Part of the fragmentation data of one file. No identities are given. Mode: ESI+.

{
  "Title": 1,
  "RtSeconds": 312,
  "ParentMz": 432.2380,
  "mz_array": [105.070, 387.180, 432.238],
  "intensity_array": [100, 56, 67]
}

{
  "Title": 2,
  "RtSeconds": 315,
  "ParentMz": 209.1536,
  "mz_array": [209.117, 209.154],
  "intensity_array": [49, 100]
}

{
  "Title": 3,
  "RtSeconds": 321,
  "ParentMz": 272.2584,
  "mz_array": [272.258],
  "intensity_array": [100]
}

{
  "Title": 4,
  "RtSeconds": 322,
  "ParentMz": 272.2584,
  "mz_array": [272.258],
  "intensity_array": [100]
}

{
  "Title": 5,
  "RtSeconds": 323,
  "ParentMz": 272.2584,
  "mz_array": [272.259],
  "intensity_array": [100]
}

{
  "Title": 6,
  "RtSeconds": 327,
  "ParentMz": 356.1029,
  "mz_array": [310.098, 356.103],
  "intensity_array": [33, 100]
}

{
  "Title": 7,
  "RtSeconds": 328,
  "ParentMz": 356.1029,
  "mz_array": [310.098, 356.103],
  "intensity_array": [36, 100]
}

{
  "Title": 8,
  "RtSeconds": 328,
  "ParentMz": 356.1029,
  "mz_array": [310.098, 356.103],
  "intensity_array": [33, 100]
}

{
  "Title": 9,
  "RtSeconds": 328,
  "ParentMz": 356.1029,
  "mz_array": [310.097, 356.103],
  "intensity_array": [32, 100]
}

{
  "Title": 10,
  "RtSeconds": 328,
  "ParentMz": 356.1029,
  "mz_array": [356.103],
  "intensity_array": [100]
}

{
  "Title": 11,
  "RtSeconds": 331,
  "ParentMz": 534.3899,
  "mz_array": [534.390],
  "intensity_array": [100]
}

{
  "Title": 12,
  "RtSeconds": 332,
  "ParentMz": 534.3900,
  "mz_array": [534.390],
  "intensity_array": [100]
}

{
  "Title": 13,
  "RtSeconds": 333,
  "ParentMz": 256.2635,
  "mz_array": [256.263],
  "intensity_array": [100]
}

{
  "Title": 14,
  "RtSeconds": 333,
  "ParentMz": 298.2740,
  "mz_array": [298.274],
  "intensity_array": [100]
}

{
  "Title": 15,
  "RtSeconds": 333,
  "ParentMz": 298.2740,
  "mz_array": [72.044, 298.274],
  "intensity_array": [33, 100]
}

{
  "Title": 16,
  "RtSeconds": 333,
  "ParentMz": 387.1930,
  "mz_array": [387.193],
  "intensity_array": [100]
}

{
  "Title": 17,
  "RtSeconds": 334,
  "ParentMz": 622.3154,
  "mz_array": [622.315],
  "intensity_array": [100]
}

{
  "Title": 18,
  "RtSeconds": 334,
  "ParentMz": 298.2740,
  "mz_array": [72.044, 298.275],
  "intensity_array": [50, 100]
}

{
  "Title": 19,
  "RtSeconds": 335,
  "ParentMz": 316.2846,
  "mz_array": [316.285],
  "intensity_array": [100]
}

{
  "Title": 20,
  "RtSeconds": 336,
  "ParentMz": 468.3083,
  "mz_array": [468.308],
  "intensity_array": [100]
}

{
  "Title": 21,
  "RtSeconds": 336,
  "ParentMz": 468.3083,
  "mz_array": [184.073, 468.309],
  "intensity_array": [100, 47]
}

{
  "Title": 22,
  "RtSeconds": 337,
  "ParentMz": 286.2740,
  "mz_array": [286.274],
  "intensity_array": [100]
}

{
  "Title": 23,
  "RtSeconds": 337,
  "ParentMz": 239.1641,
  "mz_array": [239.164],
  "intensity_array": [100]
}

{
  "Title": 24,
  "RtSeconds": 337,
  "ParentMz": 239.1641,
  "mz_array": [239.164],
  "intensity_array": [100]
}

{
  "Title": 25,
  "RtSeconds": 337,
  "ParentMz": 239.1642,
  "mz_array": [239.164],
  "intensity_array": [100]
}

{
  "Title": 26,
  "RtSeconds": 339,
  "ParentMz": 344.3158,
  "mz_array": [344.316],
  "intensity_array": [100]
}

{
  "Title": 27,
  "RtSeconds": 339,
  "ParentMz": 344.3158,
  "mz_array": [60.044, 344.316],
  "intensity_array": [36, 100]
}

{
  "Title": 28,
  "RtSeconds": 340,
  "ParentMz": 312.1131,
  "mz_array": [312.113],
  "intensity_array": [100]
}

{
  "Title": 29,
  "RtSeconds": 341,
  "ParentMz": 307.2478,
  "mz_array": [307.248],
  "intensity_array": [100]
}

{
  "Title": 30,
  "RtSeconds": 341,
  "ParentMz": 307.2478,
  "mz_array": [59.049, 307.248],
  "intensity_array": [100, 21]
}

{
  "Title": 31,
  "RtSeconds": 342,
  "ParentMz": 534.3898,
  "mz_array": [534.390],
  "intensity_array": [100]
}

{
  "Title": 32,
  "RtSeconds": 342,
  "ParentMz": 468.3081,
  "mz_array": [468.308],
  "intensity_array": [100]
}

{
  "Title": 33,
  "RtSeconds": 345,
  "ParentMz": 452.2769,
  "mz_array": [452.277],
  "intensity_array": [100]
}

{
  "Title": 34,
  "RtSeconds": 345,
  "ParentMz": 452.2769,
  "mz_array": [311.258, 452.278],
  "intensity_array": [100, 16]
}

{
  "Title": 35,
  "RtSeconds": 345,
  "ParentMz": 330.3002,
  "mz_array": [330.300],
  "intensity_array": [100]
}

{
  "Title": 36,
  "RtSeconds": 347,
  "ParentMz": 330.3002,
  "mz_array": [74.060, 330.301],
  "intensity_array": [100, 99]
}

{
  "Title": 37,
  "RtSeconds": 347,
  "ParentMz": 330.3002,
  "mz_array": [74.060, 330.301],
  "intensity_array": [100, 98]
}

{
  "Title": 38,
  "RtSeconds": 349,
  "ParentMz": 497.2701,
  "mz_array": [496.267, 497.270],
  "intensity_array": [100, 25]
}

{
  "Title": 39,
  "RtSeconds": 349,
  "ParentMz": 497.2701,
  "mz_array": [88.039, 106.050, 312.262, 497.269],
  "intensity_array": [41, 40, 100, 52]
}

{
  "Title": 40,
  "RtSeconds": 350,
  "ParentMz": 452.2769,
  "mz_array": [311.258, 452.277],
  "intensity_array": [100, 40]
}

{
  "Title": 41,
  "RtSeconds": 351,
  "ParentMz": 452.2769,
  "mz_array": [311.258, 452.277],
  "intensity_array": [100, 20]
}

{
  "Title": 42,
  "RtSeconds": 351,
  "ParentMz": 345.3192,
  "mz_array": [344.316, 345.319],
  "intensity_array": [100, 23]
}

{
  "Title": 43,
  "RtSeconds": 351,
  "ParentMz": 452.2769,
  "mz_array": [452.277],
  "intensity_array": [100]
}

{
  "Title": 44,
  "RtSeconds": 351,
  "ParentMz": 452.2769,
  "mz_array": [311.258, 452.277],
  "intensity_array": [100, 16]
}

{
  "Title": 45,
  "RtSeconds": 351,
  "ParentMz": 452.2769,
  "mz_array": [311.258, 452.275],
  "intensity_array": [100, 85]
}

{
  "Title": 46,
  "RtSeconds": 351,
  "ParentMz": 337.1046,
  "mz_array": [337.105],
  "intensity_array": [100]
}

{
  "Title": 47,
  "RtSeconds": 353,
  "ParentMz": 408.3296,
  "mz_array": [69.070, 408.327],
  "intensity_array": [18, 100]
}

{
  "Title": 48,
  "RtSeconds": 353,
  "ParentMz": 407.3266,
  "mz_array": [407.327],
  "intensity_array": [100]
}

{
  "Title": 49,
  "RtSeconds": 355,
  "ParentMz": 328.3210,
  "mz_array": [328.321],
  "intensity_array": [100]
}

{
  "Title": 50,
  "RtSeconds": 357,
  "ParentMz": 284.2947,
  "mz_array": [284.295],
  "intensity_array": [100]
}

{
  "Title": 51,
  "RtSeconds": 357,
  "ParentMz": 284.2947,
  "mz_array": [266.284, 284.295],
  "intensity_array": [8, 100]
}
